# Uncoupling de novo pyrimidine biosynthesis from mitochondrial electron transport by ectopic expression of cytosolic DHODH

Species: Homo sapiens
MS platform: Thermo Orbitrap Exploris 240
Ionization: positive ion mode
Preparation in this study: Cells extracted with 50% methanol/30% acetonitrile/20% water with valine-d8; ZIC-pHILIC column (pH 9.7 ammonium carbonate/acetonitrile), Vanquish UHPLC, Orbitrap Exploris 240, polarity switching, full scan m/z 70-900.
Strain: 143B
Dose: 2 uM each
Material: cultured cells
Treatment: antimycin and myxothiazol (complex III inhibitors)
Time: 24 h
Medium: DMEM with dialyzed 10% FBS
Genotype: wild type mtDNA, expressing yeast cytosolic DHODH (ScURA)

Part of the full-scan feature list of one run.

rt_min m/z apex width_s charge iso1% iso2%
6.89 78.786 3.4e5 19 - - -
6.89 604.065 3.3e5 19 - - -
6.89 874.074 3.0e5 20 - - -
6.89 656.070 3.0e5 27 - - -
6.89 443.058 3.0e5 16 - - -
6.89 603.066 2.6e5 22 - - -
6.89 364.552 2.3e5 21 - - -
6.89 310.550 2.0e5 21 - - -
6.89 234.041 1.5e5 28 - - -
6.89 553.557 1.5e5 13 - - -
6.89 79.896 1.3e5 31 - - -
6.89 470.558 1.3e5 7 - - -
6.89 397.045 1.2e5 33 - - -
6.89 367.547 1.2e5 17 - - -
6.89 870.080 1.2e5 14 - - -
6.89 505.048 1.1e5 19 - - -
6.89 446.552 9.3e4 11 - - -
6.89 821.071 9.1e4 23 - - -
6.89 368.546 8.5e4 22 - - -
6.89 211.133 6.9e4 8 - - -
6.89 605.562 6.8e4 19 - - -
6.89 61.340 6.5e4 22 - - -
6.89 869.082 6.3e4 7 - - -
6.89 823.067 6.2e4 28 - - -
6.90 289.041 8.1e5 31 - - -
6.90 499.057 7.1e5 30 - - -
6.90 339.048 5.7e5 24 - - -
6.90 344.042 5.6e5 31 - - -
6.90 420.551 5.5e5 21 - - -
6.90 79.674 3.6e5 22 - - -
6.90 389.057 3.2e5 24 - - -
6.90 312.547 3.2e5 22 - - -
6.90 341.045 3.1e5 26 - - -
6.90 337.051 2.8e5 22 - - -
6.90 416.557 2.3e5 22 - - -
6.90 183.035 2.1e5 25 - - -
6.90 363.553 1.7e5 20 - - -
6.90 178.123 1.3e5 20 - - -
6.90 552.559 1.2e5 31 - - -
6.90 611.054 1.0e5 22 - - -
6.90 715.105 9.5e4 26 - - -
6.90 180.038 9.0e4 32 - - -
6.90 78.564 7.5e4 31 - - -
6.90 212.149 6.8e4 45 - - -
6.90 418.054 6.2e4 22 - - -
6.92 391.054 7.5e5 31 - - -
6.92 501.054 5.2e5 28 1 9 53
6.92 556.054 4.1e5 25 1 49 -
6.92 662.061 2.7e5 34 - - -
6.92 313.546 2.6e5 22 - - -
6.92 495.063 2.1e5 30 - - -
6.92 471.557 1.9e5 17 - - -
6.92 452.045 9.4e4 27 - - -
6.92 716.562 6.8e4 22 - - -
6.92 415.558 6.8e4 11 - - -
6.92 602.068 6.4e4 17 - - -
6.94 271.227 3.5e5 49 - - -
6.94 715.023 9.9e4 35 - - -
6.94 194.070 7.3e4 35 - - -
6.95 176.971 3.5e5 34 - - -
6.95 299.258 2.0e5 49 - - -
6.95 187.096 6.4e4 24 - - -
6.97 195.123 8.3e5 42 - - -
6.98 190.107 7.7e5 5 - - -
6.98 198.953 2.5e5 4 - - -
6.98 133.061 1.5e5 11 - - -
6.98 282.118 9.3e4 6 - - -
6.98 178.071 8.5e4 8 - - -
6.98 254.069 8.1e4 16 - - -
6.98 169.086 6.7e4 41 - - -
6.98 350.102 6.6e4 9 - - -
6.98 272.230 6.0e4 46 - - -
7.00 198.097 2.7e5 4 - - -
7.00 355.171 1.9e5 4 - - -
7.00 212.088 1.9e5 4 - - -
7.00 384.150 1.7e5 22 - - -
7.00 180.087 1.7e5 8 - - -
7.00 413.177 1.6e5 3 - - -
7.00 345.003 1.1e5 4 - - -
7.00 204.087 9.9e4 11 - - -
7.00 720.020 8.8e4 10 - - -
7.00 220.093 7.4e4 7 - - -
7.00 383.218 7.2e4 8 - - -
7.00 197.117 6.9e4 62 - - -
7.00 289.049 6.8e4 8 - - -
7.00 222.097 6.5e4 6 - - -
7.00 181.999 6.2e4 39 - - -
7.01 226.080 4.3e5 7 - - -
7.01 354.077 3.4e5 6 - - -
7.01 277.199 2.4e5 10 - - -
7.01 204.098 2.1e5 6 - - -
7.01 543.183 2.0e5 4 - - -
7.01 80.948 1.8e5 8 - - -
7.01 348.070 1.5e5 5 - - -
7.01 205.068 1.2e5 6 - - -
7.01 314.085 1.1e5 4 - - -
7.01 292.036 1.1e5 5 - - -
7.01 315.159 1.0e5 7 - - -
7.01 244.118 8.6e4 14 - - -
7.01 611.181 8.1e4 6 - - -
